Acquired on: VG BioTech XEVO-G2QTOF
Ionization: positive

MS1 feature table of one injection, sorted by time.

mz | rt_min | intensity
604.257 | 4.45 | 1.5e3
608.281 | 4.46 | 9.5e2
606.273 | 4.46 | 2.0e3
622.261 | 4.46 | 8.9e2
191.143 | 4.46 | 8.0e2
219.173 | 4.46 | 6.4e2
592.305 | 4.46 | 1.2e3
624.286 | 4.47 | 5.8e2
608.289 | 4.47 | 1.4e3
604.263 | 4.47 | 1.0e3
149.045 | 4.47 | 5.5e2
193.158 | 4.48 | 9.0e2
583.223 | 4.48 | 1.0e3
201.164 | 4.48 | 8.8e2
604.249 | 4.48 | 5.9e2
365.141 | 4.49 | 8.3e2
567.219 | 4.49 | 5.7e2
175.148 | 4.49 | 1.5e3
459.294 | 4.49 | 8.4e2
606.281 | 4.50 | 7.1e2
485.249 | 4.50 | 5.8e2
737.332 | 4.50 | 8.2e2
133.100 | 4.50 | 5.8e2
381.138 | 4.50 | 9.8e2
610.293 | 4.51 | 5.8e2
608.288 | 4.51 | 1.6e3
578.292 | 4.51 | 7.0e2
1028.904 | 4.51 | 6.9e2
1371.559 | 4.51 | 9.1e2
739.332 | 4.51 | 8.3e2
595.310 | 4.51 | 8.0e2
158.961 | 4.52 | 1.3e3
1371.207 | 4.52 | 1.0e3
558.286 | 4.52 | 7.8e2
1028.407 | 4.52 | 1.3e3
1370.873 | 4.52 | 1.2e3
373.222 | 4.52 | 5.6e2
591.282 | 4.52 | 1.2e3
610.303 | 4.52 | 9.6e2
1028.159 | 4.52 | 8.8e2
1029.154 | 4.53 | 6.4e2
739.349 | 4.53 | 1.8e3
1028.658 | 4.53 | 1.2e3
211.170 | 4.54 | 9.0e2
365.139 | 4.54 | 6.8e2
1370.562 | 4.54 | 6.4e2
740.349 | 4.54 | 8.0e2
738.349 | 4.54 | 7.6e2
1370.543 | 4.54 | 5.4e2
1352.848 | 4.55 | 8.1e2
737.329 | 4.55 | 6.3e2
1014.150 | 4.55 | 6.0e2
569.237 | 4.55 | 5.6e2
551.229 | 4.55 | 1.7e3
1370.894 | 4.55 | 6.6e2
201.164 | 4.55 | 9.8e2
1352.522 | 4.55 | 1.1e3
1013.891 | 4.55 | 6.3e2
365.145 | 4.55 | 5.7e2
581.210 | 4.55 | 5.6e2
608.298 | 4.56 | 1.1e3
810.351 | 4.56 | 8.4e2
567.226 | 4.56 | 1.2e3
810.340 | 4.56 | 6.1e2
1014.138 | 4.56 | 7.0e2
1014.898 | 4.56 | 6.1e2
563.206 | 4.56 | 5.8e2
1352.189 | 4.57 | 1.2e3
1352.861 | 4.57 | 8.2e2
593.218 | 4.57 | 6.5e2
203.179 | 4.57 | 6.3e2
444.312 | 4.57 | 5.7e2
590.287 | 4.57 | 9.6e2
550.219 | 4.57 | 1.4e3
739.355 | 4.57 | 1.1e3
1014.399 | 4.57 | 8.6e2
438.194 | 4.57 | 1.2e3
407.295 | 4.57 | 1.1e3
563.189 | 4.57 | 6.2e2
593.207 | 4.57 | 5.7e2
425.305 | 4.58 | 1.9e3
575.288 | 4.58 | 1.8e3
185.081 | 4.58 | 7.3e2
438.200 | 4.58 | 1.1e3
469.254 | 4.58 | 9.0e2
1015.144 | 4.58 | 5.4e2
576.308 | 4.58 | 6.8e2
444.319 | 4.58 | 6.2e2
594.301 | 4.58 | 8.8e2
1352.503 | 4.58 | 5.8e2
167.070 | 4.58 | 1.5e3
219.175 | 4.58 | 1.0e3
623.385 | 4.59 | 5.8e2
623.376 | 4.59 | 7.3e2
461.327 | 4.59 | 6.9e2
575.284 | 4.59 | 1.4e3
562.200 | 4.59 | 6.8e2
565.215 | 4.59 | 8.5e2
565.209 | 4.59 | 6.2e2
548.205 | 4.60 | 9.2e2
